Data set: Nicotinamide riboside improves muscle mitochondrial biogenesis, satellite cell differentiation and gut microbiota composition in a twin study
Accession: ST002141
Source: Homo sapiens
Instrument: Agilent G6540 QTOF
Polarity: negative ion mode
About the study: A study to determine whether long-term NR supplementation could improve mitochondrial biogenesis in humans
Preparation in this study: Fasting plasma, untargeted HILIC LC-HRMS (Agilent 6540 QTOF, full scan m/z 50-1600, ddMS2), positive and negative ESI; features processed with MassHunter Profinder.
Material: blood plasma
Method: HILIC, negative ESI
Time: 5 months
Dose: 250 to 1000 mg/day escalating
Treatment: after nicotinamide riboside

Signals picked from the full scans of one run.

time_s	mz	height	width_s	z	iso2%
714	274.992	9.7e2	12	-	-
714	246.982	9.3e2	6	-	-
714	693.009	8.5e2	6	-	-
714	833.000	8.2e2	15	-	-
714	836.999	7.8e2	6	-	-
715	480.995	1.2e3	11	-	-
715	354.993	1.2e3	26	-	-
715	330.997	1.1e3	17	-	-
715	698.997	1.0e3	20	-	-
715	717.001	1.0e3	37	-	-
715	659.001	9.9e2	39	-	-
715	559.000	9.5e2	6	-	-
716	576.995	1.1e3	12	-	-
716	486.998	1.0e3	10	-	-
716	342.994	1.0e3	10	-	-
716	412.997	1.0e3	15	-	-
716	424.997	9.8e2	20	-	-
716	733.004	9.8e2	19	-	-
716	805.001	8.7e2	24	-	-
716	909.008	8.5e2	73	-	-
716	865.008	8.5e2	31	-	-
716	933.021	8.1e2	13	-	-
716	743.010	8.1e2	8	-	-
716	857.012	7.9e2	8	-	-
716	118.993	1.0e3	4	-	-
716	785.006	1.0e3	47	1	-
716	843.008	9.7e2	30	-	-
716	751.005	9.6e2	37	-	-
716	799.005	9.6e2	23	1	82
716	476.989	9.2e2	6	-	-
716	881.006	8.6e2	37	-	-
717	612.996	1.2e3	6	-	-
717	274.995	1.1e3	23	-	-
717	813.007	9.0e2	9	-	-
717	162.998	8.4e2	5	-	-
717	328.990	9.3e2	6	-	-
717	284.995	8.1e2	8	-	-
718	659.003	1.1e3	13	-	-
718	404.995	1.0e3	7	-	-
718	764.998	8.7e2	2	-	-
718	835.004	8.7e2	79	-	-
718	266.991	8.7e2	12	-	-
718	943.014	8.6e2	19	-	-
718	825.005	8.4e2	17	-	-
719	226.995	1.1e3	7	-	-
719	739.001	1.0e3	27	-	-
719	262.994	9.9e2	11	-	-
719	1069.026	8.3e2	6	-	-
719	652.999	1.1e3	32	-	-
719	342.991	1.1e3	17	-	-
719	338.997	1.0e3	6	-	-
719	700.999	9.8e2	11	-	-
719	771.000	9.5e2	16	-	-
720	512.997	1.1e3	39	-	-
720	383.000	1.1e3	9	-	-
720	463.001	1.1e3	7	-	-
720	697.001	9.7e2	22	-	-
720	494.998	9.3e2	13	-	-
720	246.981	7.9e2	5	-	-
720	713.002	1.2e3	86	-	-
720	609.005	1.1e3	10	-	-
720	563.001	1.0e3	11	-	-
720	815.005	1.0e3	28	-	-
720	794.992	1.0e3	4	-	-
720	711.004	9.8e2	27	-	-
720	613.004	9.6e2	6	-	-
720	935.002	8.0e2	13	-	-
721	426.992	1.1e3	20	-	-
721	542.998	1.0e3	21	-	-
721	759.012	8.2e2	5	-	-
721	796.996	7.9e2	5	-	-
722	476.993	1.1e3	10	-	-
722	360.991	1.1e3	5	-	-
722	675.004	1.0e3	11	-	-
722	775.004	1.0e3	85	-	-
722	412.994	8.6e2	4	-	-
722	661.008	8.5e2	9	-	-
722	610.999	1.1e3	40	-	-
722	579.000	1.0e3	21	-	-
722	526.994	9.1e2	6	-	-
722	460.999	9.1e2	8	-	-
722	751.003	8.2e2	15	-	-
722	851.011	7.7e2	17	-	-
722	200.998	7.5e2	13	-	-
723	573.000	1.2e3	23	-	-
723	119.036	1.1e3	19	-	-
723	280.986	9.2e2	5	-	-
723	348.998	8.5e2	4	-	-
723	791.007	8.4e2	13	-	-
724	765.009	9.2e2	3	-	-
724	398.999	8.8e2	7	-	-
724	272.998	8.4e2	4	-	-
724	424.990	7.7e2	4	-	-
724	482.992	9.6e2	6	-	-
724	821.004	8.8e2	75	-	-
724	236.983	8.5e2	4	-	-
724	743.001	8.0e2	3	-	-
724	947.006	7.9e2	26	-	-
725	492.999	1.1e3	24	-	-
725	460.992	1.1e3	12	-	-
725	338.994	1.1e3	10	-	-
725	637.000	1.1e3	19	-	-
725	370.991	1.0e3	10	-	-
725	625.006	9.9e2	10	-	-
725	690.994	9.2e2	4	-	-
725	168.989	7.6e2	4	-	-
725	716.999	1.1e3	10	-	-
725	474.996	1.0e3	24	-	-
725	574.999	1.0e3	15	-	-
725	527.004	9.4e2	7	-	-
725	893.011	9.1e2	20	-	-
725	312.989	8.9e2	5	-	-
725	855.002	8.1e2	20	-	-
725	883.005	7.8e2	10	-	-
725	296.992	7.5e2	7	-	-
726	594.998	1.1e3	16	-	-
726	328.997	8.8e2	8	-	-
727	388.993	1.1e3	12	-	-
727	753.005	9.2e2	24	-	-
727	481.002	9.1e2	6	-	-
727	448.992	1.1e3	15	-	-
727	795.005	1.1e3	24	-	-
727	544.996	1.1e3	17	-	-
727	811.008	9.3e2	10	-	-
727	628.994	8.6e2	4	-	-
727	284.994	7.6e2	15	-	-
727	231.005	7.5e2	5	-	-
728	422.996	1.2e3	7	-	-
728	410.994	9.2e2	8	-	-
728	292.989	9.2e2	12	-	-
728	702.996	9.1e2	4	-	-
728	444.985	8.5e2	5	-	-
728	362.995	8.4e2	7	-	-
728	796.998	7.9e2	4	-	-
728	764.995	7.8e2	10	-	-
728	766.997	1.0e3	15	-	-
728	758.998	8.6e2	5	-	-
728	310.994	7.7e2	2	-	-
729	929.010	9.6e2	15	-	-
729	700.999	9.1e2	12	-	-
729	931.012	8.3e2	18	-	-
729	646.995	8.2e2	9	-	-
730	346.994	1.1e3	14	-	-
730	366.991	1.0e3	18	-	-
730	712.994	8.4e2	6	-	-
730	364.996	7.7e2	4	-	-
730	800.997	7.6e2	6	-	-
730	921.003	7.6e2	24	-	-
730	608.995	1.1e3	17	-	-
730	392.992	8.9e2	6	-	-
730	835.010	8.3e2	9	-	-
730	909.009	8.2e2	13	-	-
730	732.994	7.7e2	7	-	-
731	528.996	1.2e3	45	-	-
731	280.984	9.2e2	4	-	-
731	302.987	8.9e2	6	-	-
731	754.998	8.7e2	4	-	-
731	969.009	8.4e2	7	-	-
731	813.005	8.0e2	18	-	-
732	524.999	1.1e3	7	-	-
732	674.998	9.2e2	13	-	-
732	402.992	9.0e2	5	-	-
733	416.994	1.1e3	15	-	-
733	637.003	1.1e3	12	-	-
733	605.004	1.1e3	13	-	-
733	703.005	1.1e3	10	-	-
733	618.997	1.0e3	6	-	-
733	741.003	8.8e2	10	-	-
733	1003.007	8.1e2	10	-	-
733	871.009	8.1e2	10	-	-
733	256.985	7.5e2	8	-	-
733	913.007	7.5e2	13	-	-
733	907.008	7.5e2	4	-	-
733	274.992	1.1e3	8	-	-
733	689.001	1.0e3	25	-	-
733	643.000	9.6e2	31	-	-
733	849.009	8.1e2	42	-	-
733	822.998	8.1e2	10	-	-
733	867.013	8.1e2	14	-	-
734	819.006	9.4e2	21	-	-
734	236.979	8.9e2	20	-	-
734	921.013	7.9e2	8	-	-
734	825.009	7.8e2	5	-	-
735	851.001	9.7e2	11	-	-
735	545.003	9.4e2	4	-	-
735	352.993	9.4e2	11	-	-
735	1007.012	7.9e2	31	-	-
735	945.000	7.9e2	14	-	-
735	324.994	1.2e3	13	-	-
735	629.003	1.1e3	29	-	-
735	649.002	1.0e3	30	-	-
735	410.997	9.6e2	6	-	-
735	859.009	8.4e2	18	-	-
735	330.996	8.3e2	5	-	-
736	617.000	1.1e3	15	-	-
736	414.996	9.6e2	6	-	-
736	811.004	8.5e2	13	-	-
736	959.005	8.1e2	15	-	-
736	398.995	1.2e3	23	-	-
736	262.993	1.1e3	13	-	-
